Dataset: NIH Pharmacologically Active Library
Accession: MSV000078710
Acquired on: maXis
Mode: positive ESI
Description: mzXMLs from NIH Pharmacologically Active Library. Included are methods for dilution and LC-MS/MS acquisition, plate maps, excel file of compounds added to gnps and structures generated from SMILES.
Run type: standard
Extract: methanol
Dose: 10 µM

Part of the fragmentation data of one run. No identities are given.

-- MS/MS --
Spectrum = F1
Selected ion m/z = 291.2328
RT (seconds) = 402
mass/charge|int
85.9548|12
106.0659|45
107.0851|48
110.0987|37
112.0833|35
121.0689|39
138.9768|46
147.1150|34
150.1385|62
156.9077|42
158.0892|51
161.0922|100
163.1111|41
175.1167|17
179.1078|58
180.1088|46
203.8676|36
205.1000|28
233.1434|32
235.1658|32
245.1124|29
275.1176|36

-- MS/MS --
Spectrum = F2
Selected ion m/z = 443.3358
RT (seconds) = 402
mass/charge|int
135.0002|8
136.1219|8
143.9957|7
145.0965|11
149.0211|11
166.9362|9
175.0193|12
186.1094|10
214.1074|9
229.8667|11
240.1395|9
243.8954|12
264.9201|7
272.3284|7
275.2331|7
280.7285|9
299.1427|8
301.1599|8
302.2801|10
317.2938|8
439.5233|9
443.3309|100

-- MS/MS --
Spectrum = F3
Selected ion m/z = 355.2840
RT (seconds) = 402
mass/charge|int
99.0582|26
115.0281|31
131.0746|30
142.9348|26
185.1169|29
188.0396|20
209.1504|36
220.1933|22
258.2214|22
262.1414|35
264.1691|25
271.0751|22
285.1176|27
295.1901|32
309.2303|30
313.2227|21
322.2268|26
323.1421|21
328.1093|25
331.0036|33
342.2950|30
355.2798|100

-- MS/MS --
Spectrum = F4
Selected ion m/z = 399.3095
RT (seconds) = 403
mass/charge|int
110.0966|21
118.0568|21
129.0701|20
139.8910|25
159.1144|25
173.1232|24
175.1430|22
202.0839|20
212.0706|20
215.1775|28
217.0942|28
217.1998|22
242.1144|21
253.9183|20
266.2564|21
293.1690|24
316.2345|23
338.2452|21
365.2100|23
373.1415|27
396.3528|28
399.3065|100

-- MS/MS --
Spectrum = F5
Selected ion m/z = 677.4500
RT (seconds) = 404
mass/charge|int
174.1356|60
251.9968|74
312.2651|60
329.2423|100
340.7794|79
361.3065|77
383.1582|72
392.7196|75
393.2799|90
408.8326|72
420.8522|81
455.1746|61
470.3570|81
471.7782|65
486.7189|77
498.3983|61
517.1633|86
519.9417|91
527.4389|93
547.1102|75
674.4266|60
674.8764|60

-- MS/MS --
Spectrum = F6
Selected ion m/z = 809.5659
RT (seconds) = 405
mass/charge|int
129.9853|23
134.9979|20
212.9614|16
260.8282|18
262.1736|18
269.9588|21
306.2136|18
354.9898|16
391.0215|14
428.3248|19
455.9606|16
467.3316|23
529.1729|15
539.4509|16
547.0731|16
592.3630|17
598.6481|18
611.3768|23
620.8129|17
665.4730|15
806.9946|16
809.5579|100

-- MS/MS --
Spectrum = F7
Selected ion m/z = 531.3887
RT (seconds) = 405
mass/charge|int
140.0700|23
163.1467|23
201.1343|25
245.9825|29
308.9013|28
319.1330|26
323.1957|25
346.2391|27
366.8018|23
383.7897|23
385.1752|26
399.2231|24
403.0220|29
412.7538|24
424.2277|30
425.3353|24
433.9371|27
445.3468|24
472.4314|24
492.4752|26
529.3914|23
531.3895|100

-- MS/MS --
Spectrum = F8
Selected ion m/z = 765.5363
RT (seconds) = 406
mass/charge|int
135.0015|7
269.8608|7
317.2372|8
326.9784|7
352.8407|7
365.1761|8
372.9380|10
397.2333|7
423.1299|7
423.7853|11
432.8765|10
433.2286|8
443.7901|7
495.4139|8
505.8962|10
583.2093|7
591.4771|7
604.5212|8
651.7483|7
660.8398|8
714.9591|7
765.5284|100

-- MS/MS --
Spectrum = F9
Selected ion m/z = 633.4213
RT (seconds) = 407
mass/charge|int
158.9614|80
161.9794|72
220.9265|100
226.9459|62
233.0766|66
280.0554|80
286.8376|64
305.2601|84
337.1080|70
368.3360|78
376.8844|70
389.1230|82
416.0441|90
434.2939|68
448.8064|68
450.7946|78
465.2388|66
471.7786|88
551.2432|66
558.5809|72
614.3386|68
631.4118|82

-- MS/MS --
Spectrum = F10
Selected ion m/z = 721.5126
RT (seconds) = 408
mass/charge|int
157.0723|6
183.1048|7
190.9162|6
217.8573|5
253.1672|5
273.1895|5
289.1512|5
311.9276|5
325.8238|6
335.0425|6
355.8565|5
390.1717|5
408.7481|7
475.4427|5
481.2077|5
526.3743|6
560.9633|8
623.6825|5
655.5949|5
683.8461|6
719.4611|5
721.5031|100

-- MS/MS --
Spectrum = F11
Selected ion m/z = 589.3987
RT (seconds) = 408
mass/charge|int
94.8661|15
158.0741|21
177.1242|21
181.1226|18
188.1023|17
268.8284|15
294.8617|18
309.3246|17
313.1591|17
317.8151|15
326.2299|15
328.1128|19
345.2916|18
355.1510|19
374.3112|35
414.0973|16
436.0915|15
469.3733|15
520.0279|20
579.0345|17
586.8773|20
589.3937|100

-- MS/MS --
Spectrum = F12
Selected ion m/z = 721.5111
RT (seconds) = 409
mass/charge|int
151.8407|5
158.9613|4
224.1628|5
278.2130|5
320.8669|5
324.8152|5
374.3075|4
439.1854|5
480.2986|4
481.2544|4
488.1077|5
497.2749|4
519.1524|5
523.4560|6
551.3318|4
583.2811|5
658.3296|4
659.2236|5
684.2732|5
715.5337|5
719.5004|5
721.5098|100

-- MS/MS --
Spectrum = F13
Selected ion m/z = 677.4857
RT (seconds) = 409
mass/charge|int
136.1102|77
207.2205|71
247.8810|71
346.7875|73
406.7828|85
410.8232|100
426.2184|75
433.0378|88
442.0682|98
463.3687|75
481.2708|100
484.7100|87
490.1325|81
551.3271|77
553.3619|73
558.1762|88
571.1495|100
607.8533|90
630.7161|71
667.5566|73
673.9565|81
675.4778|77

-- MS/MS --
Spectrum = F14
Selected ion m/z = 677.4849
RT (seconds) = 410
mass/charge|int
70.9900|2
238.2650|2
307.2456|2
318.8808|3
327.2520|3
333.2818|3
339.2896|3
357.0970|4
382.8041|2
410.1743|3
420.8445|3
457.2071|2
484.7849|2
549.2917|2
578.5802|2
639.1221|2
641.8776|4
650.3773|3
659.0810|3
666.5214|3
671.9020|2
677.4764|100

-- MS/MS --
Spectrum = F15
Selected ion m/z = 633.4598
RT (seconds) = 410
mass/charge|int
166.0913|5
175.9845|7
239.1568|6
256.2328|5
278.1335|5
283.2254|6
314.0583|6
347.8004|6
374.1307|6
379.0244|5
388.3029|6
405.8002|6
405.9606|6
411.8488|5
438.2208|5
471.0052|5
487.2553|5
525.9366|6
537.3270|5
585.2349|6
624.0710|7
633.4514|100

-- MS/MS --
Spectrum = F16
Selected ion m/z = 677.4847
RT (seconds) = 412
mass/charge|int
135.1136|13
159.0718|19
159.0944|12
178.0951|10
184.8787|10
210.0985|12
226.9474|11
229.1551|11
297.2386|11
346.8135|10
363.2426|10
415.0905|13
455.2852|12
456.9728|10
496.2237|10
505.4709|11
507.4956|12
534.6218|10
544.2882|11
563.7249|13
623.9812|14
677.4772|100

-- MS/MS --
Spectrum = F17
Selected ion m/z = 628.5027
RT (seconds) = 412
mass/charge|int
123.1187|67
133.0867|100
170.0962|78
177.1107|49
218.9252|79
223.1449|66
231.8930|63
239.1474|49
267.1602|60
306.9002|64
320.3111|49
324.8116|63
328.1960|51
353.7984|56
354.1729|52
362.8216|63
371.2295|60
402.8064|56
422.3360|59
423.8631|55
458.3823|77
479.3919|51

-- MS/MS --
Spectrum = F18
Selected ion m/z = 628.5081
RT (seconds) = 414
mass/charge|int
107.9623|67
140.9572|69
184.8843|69
200.0858|96
244.1039|58
244.8727|53
288.9147|82
298.0939|67
315.1740|71
317.2196|76
326.2093|58
345.8026|67
362.1965|60
362.8370|65
385.8321|82
442.2569|73
476.0598|60
557.0627|95
557.3823|62
613.1208|62
625.5935|56
626.3820|100

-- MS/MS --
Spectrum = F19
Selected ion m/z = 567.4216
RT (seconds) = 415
mass/charge|int
81.9918|7
135.1161|6
144.1489|7
146.8981|7
257.1770|7
295.1995|100
295.8783|9
296.2057|22
297.2116|6
313.2136|30
314.2150|18
316.1679|7
336.2355|6
339.0737|6
341.2395|8
353.2600|7
382.2128|8
437.2986|7
452.2205|6
481.8011|8
527.3988|6
565.3953|8

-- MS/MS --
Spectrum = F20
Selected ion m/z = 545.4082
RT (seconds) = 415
mass/charge|int
93.0642|7
105.0689|9
107.0840|13
121.0995|7
133.1006|14
145.1016|14
147.1165|12
159.1134|12
161.1312|16
173.1289|10
174.1307|7
175.1468|18
185.1337|9
203.1808|7
213.1600|6
215.1794|14
255.2081|62
256.2116|11
273.2200|100
274.2227|25
275.2221|6
545.4014|96

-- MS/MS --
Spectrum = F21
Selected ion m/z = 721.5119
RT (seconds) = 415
mass/charge|int
107.9645|33
153.8044|34
176.1405|30
207.0662|31
233.1104|34
260.8769|30
273.2230|28
284.0704|27
289.1112|36
371.2415|27
373.2346|30
374.0002|32
447.3534|28
451.3448|27
475.1790|28
501.9292|28
514.7861|35
547.3301|30
719.4108|27
719.4642|33
719.4991|26
721.5022|100

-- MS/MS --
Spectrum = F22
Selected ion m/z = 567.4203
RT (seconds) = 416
mass/charge|int
109.1027|7
153.1361|8
161.9313|7
225.0937|9
226.9520|7
267.8664|6
269.1453|9
273.1010|8
295.2014|100
296.2031|35
303.3644|8
305.8343|6
313.2118|42
314.2109|15
333.3000|7
344.3310|6
344.8409|8
442.8389|7
525.4026|8
530.3461|8
546.3336|7
564.3611|6

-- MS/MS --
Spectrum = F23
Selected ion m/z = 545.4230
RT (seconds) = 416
mass/charge|int
49.9535|14
92.9720|14
133.1032|19
159.1133|33
161.1316|30
162.1377|19
175.1468|20
180.8871|13
185.1360|13
199.1394|25
200.1565|14
215.1778|69
233.1557|14
255.2068|66
256.2069|13
261.1435|19
273.2175|100
274.2237|26
274.3391|13
349.1784|15
380.8750|14
501.2966|19

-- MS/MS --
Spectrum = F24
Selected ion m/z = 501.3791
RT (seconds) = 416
mass/charge|int
92.0588|8
128.1178|5
165.0719|6
197.7782|7
217.8194|6
245.0720|5
247.1234|5
249.9821|6
250.1741|8
261.1371|6
305.1562|10
339.2603|6
356.8413|5
410.4484|5
427.2507|5
474.9009|7
477.4113|5
478.3206|5
491.4778|9
491.7293|7
498.3232|7
501.3736|100

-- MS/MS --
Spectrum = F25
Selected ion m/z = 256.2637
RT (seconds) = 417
mass/charge|int
63.8998|42
66.9211|51
86.9895|43
102.9467|44
116.1044|58
130.1284|44
134.8801|45
135.0998|42
139.9900|42
146.0548|51
148.9775|44
149.1281|50
152.1402|52
160.0675|57
161.0587|53
169.0802|53
170.0995|45
171.1036|82
184.1072|100
186.1839|43
200.2068|42
211.1212|43

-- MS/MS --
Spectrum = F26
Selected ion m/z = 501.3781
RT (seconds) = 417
mass/charge|int
103.9143|3
133.0577|3
175.0798|3
220.2199|3
233.8064|3
258.2213|3
262.1704|3
263.2705|3
271.3177|3
286.1806|3
297.1905|3
305.1533|4
345.1955|3
348.7399|3
392.4362|3
407.6584|3
418.3164|3
462.4522|3
499.1497|4
499.4464|3
499.5055|3
501.3713|100

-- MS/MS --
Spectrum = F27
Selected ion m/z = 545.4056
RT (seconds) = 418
mass/charge|int
60.0363|93
139.0706|69
155.1549|73
164.0760|65
192.0648|76
200.1053|65
202.1037|87
216.0573|71
219.1755|82
233.1495|65
238.1327|71
241.9287|73
333.2598|67
342.9098|64
349.1823|75
362.1584|73
374.7659|100
377.2244|82
446.3218|64
485.4202|64
514.4963|71
526.3055|76

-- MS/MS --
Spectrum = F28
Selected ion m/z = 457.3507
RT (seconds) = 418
mass/charge|int
62.9139|5
88.1143|5
102.0902|5
107.9643|5
147.1198|7
166.9696|5
185.1275|7
193.9756|5
203.1066|5
235.0528|6
254.3087|6
306.7750|6
317.1733|5
330.2399|5
331.2679|7
370.0415|5
380.4204|5
399.0362|5
417.2424|5
455.3233|6
455.4677|5
457.3475|100

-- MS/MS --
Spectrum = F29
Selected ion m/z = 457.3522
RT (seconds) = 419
mass/charge|int
95.0892|6
105.0761|5
119.0451|5
129.9922|6
163.1544|5
193.9203|6
196.9476|7
229.0467|5
232.1780|5
261.1227|5
283.2320|5
295.1902|5
340.1039|5
344.2238|6
348.8813|6
370.7810|5
371.1183|7
399.0284|5
409.6543|5
414.7135|5
419.3757|5
457.3484|100

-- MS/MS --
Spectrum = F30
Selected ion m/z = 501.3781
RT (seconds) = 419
mass/charge|int
142.9373|6
166.1682|3
172.0983|4
184.0380|3
184.8884|4
187.0883|5
197.0650|5
223.0854|4
264.8360|4
285.9181|3
299.2013|4
304.2108|3
308.1743|5
312.1001|4
333.2345|3
369.1998|5
377.0660|4
381.2207|3
416.7751|6
473.3535|5
499.4701|3
501.3731|100

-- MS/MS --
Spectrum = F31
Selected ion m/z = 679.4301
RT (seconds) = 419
mass/charge|int
115.0721|32
216.0867|33
219.1752|35
221.1898|37
281.2191|32
284.8388|31
348.1938|31
352.2240|35
353.2622|31
353.3792|35
377.2207|31
391.9944|31
416.1699|30
440.1956|35
493.2575|34
496.5430|31
551.3133|34
568.3372|31
653.8689|42
677.3906|69
677.4267|100
677.4737|56

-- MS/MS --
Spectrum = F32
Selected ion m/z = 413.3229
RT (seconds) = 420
mass/charge|int
130.1057|12
132.0815|9
136.0035|6
151.1474|13
160.7961|15
192.1780|13
199.9759|14
208.1126|12
212.8628|8
216.0691|12
217.0968|11
287.2288|11
295.2004|10
314.7888|13
324.3276|11
353.3119|14
373.6572|14
397.2650|6
398.4600|14
400.2419|10
403.7178|9
413.3235|100

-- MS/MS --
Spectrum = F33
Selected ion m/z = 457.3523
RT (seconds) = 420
mass/charge|int
95.0832|5
119.0830|6
123.0635|5
129.9877|6
147.0765|5
161.9694|5
185.1144|7
212.8426|4
232.0599|5
250.1301|7
250.2402|5
251.1889|6
253.1897|4
261.1403|4
261.2561|6
289.1278|5
310.1482|5
323.7939|5
325.8601|5
435.2819|6
454.9670|6
457.3472|100

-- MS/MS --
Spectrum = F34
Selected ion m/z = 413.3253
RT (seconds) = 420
mass/charge|int
112.9934|6
121.0967|7
135.1183|7
159.1171|8
162.9918|8
169.0077|6
222.1056|8
225.9157|6
257.9945|10
258.1800|8
281.8370|8
307.2736|6
326.1944|7
352.2653|9
356.8376|7
371.2412|8
374.2616|7
383.1353|6
398.3688|11
407.7110|7
411.3240|8
413.3193|100

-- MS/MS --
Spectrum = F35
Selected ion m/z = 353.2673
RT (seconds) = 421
mass/charge|int
113.0717|19
115.0293|100
117.0685|28
134.9842|19
140.9123|32
141.0021|21
141.0234|23
141.0612|34
155.0831|25
157.0979|31
167.0881|39
184.8843|19
186.0906|36
188.1025|22
196.9393|20
210.9275|19
211.1299|20
218.8605|26
254.1915|27
286.0832|27
310.2183|23
338.1980|31

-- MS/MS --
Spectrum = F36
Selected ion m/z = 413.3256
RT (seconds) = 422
mass/charge|int
114.9439|11
116.1056|12
135.1182|14
143.0800|9
149.1329|8
155.0780|8
170.0779|8
188.9687|11
209.9514|11
217.0972|10
224.1151|10
263.9556|11
281.1154|8
282.2178|9
289.2088|9
312.1491|8
344.8923|11
350.1686|12
380.1060|9
404.1170|8
411.3801|7
413.3222|100

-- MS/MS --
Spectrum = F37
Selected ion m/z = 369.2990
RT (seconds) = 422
mass/charge|int
44.9306|44
105.0577|25
124.1300|38
127.0027|27
142.0818|34
169.0826|39
180.1676|27
182.0936|23
184.8976|34
187.2325|43
198.0833|30
198.1197|36
205.0629|30
212.1431|24
231.0874|30
239.1104|26
285.1679|35
308.0728|46
309.2547|36
356.2923|22
367.2494|39
369.2960|100

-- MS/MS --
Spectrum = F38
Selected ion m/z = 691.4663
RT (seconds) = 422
mass/charge|int
125.1010|86
158.1568|71
162.0984|77
205.0857|73
219.1696|64
245.1154|80
254.3055|66
263.1994|91
292.0591|87
346.1243|100
357.1870|66
365.1417|95
414.2331|84
420.2033|66
453.3039|64
526.8403|73
545.2869|64
554.2706|75
554.3972|63
577.3548|66
581.3263|75
687.4633|64

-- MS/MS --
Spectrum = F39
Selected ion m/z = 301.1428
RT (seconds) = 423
mass/charge|int
91.0549|35
101.9473|90
115.9618|37
123.0103|42
134.9354|39
155.0854|42
158.0991|38
159.1042|40
169.0851|45
171.0905|38
174.0987|48
184.1053|40
186.0957|36
195.0970|41
198.1251|35
200.1108|45
204.1716|35
212.2319|50
284.1133|36
298.2583|38
299.2044|52
299.2557|100

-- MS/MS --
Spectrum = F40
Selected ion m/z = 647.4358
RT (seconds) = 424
mass/charge|int
161.1317|22
185.8975|16
193.1337|15
211.2076|16
269.8637|15
274.1245|17
310.9053|18
336.2201|16
362.7757|22
393.1652|15
401.1618|18
417.7870|20
432.2136|17
453.1722|30
456.9128|15
492.6647|16
497.6962|17
509.7708|16
526.2599|15
602.4229|16
605.4507|17
647.4312|100

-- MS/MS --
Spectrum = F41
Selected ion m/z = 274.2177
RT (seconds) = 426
mass/charge|int
51.9424|4
80.0514|4
96.0465|4
139.8510|4
148.1089|6
161.0990|4
174.0920|6
186.1230|5
198.1365|4
202.1142|7
216.2710|4
218.1468|4
230.1535|17
243.1569|7
244.1677|16
245.1742|7
249.8750|4
258.1829|87
259.1876|48
260.1896|8
261.1884|5
274.2137|100

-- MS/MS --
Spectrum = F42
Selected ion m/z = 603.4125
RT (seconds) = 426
mass/charge|int
148.1138|15
157.0948|12
183.0188|18
185.0790|17
199.0007|14
226.9548|12
237.1202|13
244.0229|17
250.9963|15
252.1233|15
343.1241|19
356.8749|20
358.7684|16
359.3684|15
404.2617|14
504.3125|14
541.5890|16
572.6395|15
575.3528|15
600.3796|13
601.4404|20
603.4060|100

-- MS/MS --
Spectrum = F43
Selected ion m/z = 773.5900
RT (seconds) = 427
mass/charge|int
161.1369|23
162.9434|30
215.1397|25
219.1741|100
220.1733|24
240.8464|22
294.1685|28
303.1589|28
345.1993|21
363.0188|24
371.1758|25
446.8098|22
468.2702|28
477.6894|20
508.3702|24
509.3535|28
515.3500|23
519.3339|25
547.3572|36
553.3914|23
554.2755|22
629.3873|22

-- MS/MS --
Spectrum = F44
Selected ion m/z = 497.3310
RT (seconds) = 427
mass/charge|int
159.1069|39
185.0033|33
186.0850|30
211.0864|39
211.2252|52
223.1092|44
227.0748|30
233.1404|32
257.1192|34
283.1281|31
311.1443|34
311.2953|39
329.2172|35
353.2445|30
359.4364|43
411.2541|100
412.2568|68
453.3549|30
456.3136|38
462.4010|43
494.1641|30
497.3372|37

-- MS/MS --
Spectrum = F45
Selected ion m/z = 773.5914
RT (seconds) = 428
mass/charge|int
46.9787|30
129.8697|22
175.0904|26
180.9968|23
212.9935|23
217.1178|23
219.1734|100
220.1866|35
224.8846|24
279.3463|22
296.8784|22
305.1906|23
331.2101|29
365.1950|22
369.3018|24
413.3244|21
447.0960|22
453.2617|23
771.4934|22
771.5021|27
771.5818|26
773.5839|81

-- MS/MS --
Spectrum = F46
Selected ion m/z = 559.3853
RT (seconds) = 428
mass/charge|int
107.9664|13
169.1940|13
222.9190|13
284.8052|13
289.1277|16
314.1816|14
315.1879|28
315.3151|13
317.1686|17
331.2065|12
334.1907|14
357.2285|12
364.2675|12
494.0756|13
520.2915|13
538.6425|16
556.3909|13
556.4895|15
556.5633|15
557.4635|25
557.5887|12
559.3803|100

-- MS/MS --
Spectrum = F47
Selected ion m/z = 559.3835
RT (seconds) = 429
mass/charge|int
121.0624|17
152.9834|16
176.1852|20
177.1588|20
186.0606|17
198.1198|19
224.0646|18
242.2033|21
258.8520|17
269.2138|19
277.2081|17
282.7499|17
287.1479|26
301.1221|18
301.1532|25
354.2292|19
357.1421|17
408.7404|18
503.7631|19
557.3492|18
557.5795|22
559.3796|100

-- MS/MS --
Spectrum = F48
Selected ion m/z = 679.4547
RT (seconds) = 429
mass/charge|int
150.1215|59
157.0150|57
159.0593|63
184.8853|55
185.0250|51
220.1816|67
242.8430|55
314.8383|59
316.2914|56
326.2626|51
384.8279|55
399.1358|64
404.2059|57
431.7013|64
455.1877|56
459.2604|52
470.7632|57
495.2513|52
585.2396|57
677.4935|97
677.9104|61
679.4574|100

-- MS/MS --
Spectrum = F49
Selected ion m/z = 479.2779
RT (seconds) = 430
mass/charge|int
123.1188|29
163.0682|32
175.1117|32
186.1314|37
193.9344|38
199.1467|32
221.1605|39
240.8529|34
243.1386|38
259.1341|47
261.1405|36
281.1426|39
307.7939|36
337.0864|37
379.2030|45
407.2011|38
409.2520|36
415.2371|39
422.2016|43
476.3294|31
477.3465|29
479.2744|100

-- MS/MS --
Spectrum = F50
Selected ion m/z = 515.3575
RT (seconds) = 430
mass/charge|int
112.8814|14
124.1191|15
135.1115|14
150.0850|13
156.9429|13
184.8920|13
189.0073|12
195.0558|14
233.1894|12
241.1094|15
273.1703|14
277.0792|15
280.1490|13
292.1310|16
355.1554|14
363.6832|18
363.8693|18
380.3511|14
387.2372|16
513.2834|17
513.4100|13
515.3587|100

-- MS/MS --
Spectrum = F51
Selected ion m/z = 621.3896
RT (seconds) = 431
mass/charge|int
106.9946|49
175.1065|61
228.1562|47
239.0923|49
259.7401|41
265.1474|52
286.9391|45
297.1978|47
309.1923|50
313.1792|84
315.1649|48
335.2107|42
441.3034|50
468.6802|42
472.7220|51
479.3141|45
481.2639|52
553.4003|43
577.2840|42
618.4111|65
619.4206|42
619.4807|100

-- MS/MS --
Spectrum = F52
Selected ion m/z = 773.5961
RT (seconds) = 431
mass/charge|int
90.9982|27
147.0766|19
159.1147|19
170.1223|24
203.1325|21
219.1750|100
220.1690|19
291.1691|21
350.0128|19
373.8885|18
394.3313|21
396.2347|21
409.2641|20
455.2921|18
466.7818|21
473.7656|23
479.5058|23
511.3957|24
579.6536|23
685.9727|24
699.4146|21
773.5908|42

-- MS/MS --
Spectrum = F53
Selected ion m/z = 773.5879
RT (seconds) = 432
mass/charge|int
50.0746|19
156.1359|23
203.1418|28
219.1717|39
226.9400|33
235.1128|24
243.1781|20
265.9647|21
285.9418|23
290.2525|25
313.1721|28
322.8669|24
333.2709|24
374.2963|26
379.2686|21
508.3750|31
548.8441|23
659.4472|20
664.0315|24
771.4793|43
771.5418|22
773.5826|100

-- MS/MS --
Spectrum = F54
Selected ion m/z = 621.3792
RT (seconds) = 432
mass/charge|int
158.9664|49
184.8912|50
188.1079|53
196.9393|45
240.8805|77
263.2093|63
313.1831|65
314.1924|64
316.0898|51
340.3525|52
347.1363|44
347.1622|57
411.2311|53
463.3433|52
539.2711|43
553.2640|58
553.3856|50
554.4000|59
556.3912|43
578.4845|43
581.4835|100
618.3790|50

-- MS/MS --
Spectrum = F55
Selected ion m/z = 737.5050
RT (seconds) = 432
mass/charge|int
155.0831|29
157.0924|36
162.1062|29
197.0567|28
203.9075|35
210.1217|31
237.1081|31
300.8217|28
301.1360|26
343.1575|27
481.3246|33
524.4587|32
590.7224|37
627.3969|27
650.4475|29
677.4960|28
693.1797|37
706.9509|31
713.9751|31
734.4304|31
735.5215|100
737.5048|55

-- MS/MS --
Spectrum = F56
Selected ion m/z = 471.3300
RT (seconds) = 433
mass/charge|int
103.0578|21
107.0892|19
120.0308|21
137.0919|18
146.9364|21
149.0235|25
163.1391|17
229.2032|17
235.1230|19
239.1320|18
271.2324|23
275.1945|23
305.2182|16
323.2637|16
340.3497|30
433.3692|20
453.3844|18
457.3174|24
469.2871|17
469.3416|26
469.3951|19
471.3239|100

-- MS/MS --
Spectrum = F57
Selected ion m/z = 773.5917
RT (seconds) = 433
mass/charge|int
97.0674|10
111.9885|13
123.1186|10
154.9219|12
163.1086|10
188.0614|11
193.1615|12
203.1435|11
219.1749|100
220.1719|12
221.1732|10
249.1133|12
260.0541|10
283.2654|11
341.1507|14
505.2157|10
508.3522|10
509.3500|12
603.3666|10
685.4191|11
770.5060|11
773.5805|35

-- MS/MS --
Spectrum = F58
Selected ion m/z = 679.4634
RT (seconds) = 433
mass/charge|int
132.9911|41
231.1086|47
233.1160|41
250.9237|49
295.9017|44
303.1424|39
358.3013|36
397.8204|36
462.7347|39
463.1287|37
470.7413|36
491.8393|37
507.3116|38
516.3716|41
537.4142|42
542.7521|45
567.3146|45
588.6774|36
607.3848|48
675.2437|39
677.4509|43
679.4611|100

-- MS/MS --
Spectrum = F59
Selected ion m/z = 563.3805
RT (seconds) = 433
mass/charge|int
76.0772|56
156.9825|77
165.1255|71
184.8814|56
187.1535|65
219.1667|63
225.9813|60
234.0895|90
249.1361|87
261.1337|73
303.2221|65
349.1823|86
351.1339|71
443.3581|74
445.2334|63
523.3831|69
560.3273|60
560.3707|68
561.1238|100
561.3557|68
561.3889|58
561.4265|79

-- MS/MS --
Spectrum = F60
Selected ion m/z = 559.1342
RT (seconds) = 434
mass/charge|int
177.0158|40
184.1732|38
184.8870|35
189.1468|44
232.1418|45
233.1133|39
274.2173|47
286.0125|49
292.9445|52
314.1895|49
315.1718|39
351.1642|37
360.0747|46
418.2965|37
434.8502|40
473.2672|38
501.1801|38
501.6748|42
503.2810|48
521.3647|54
557.4424|47
559.1316|100
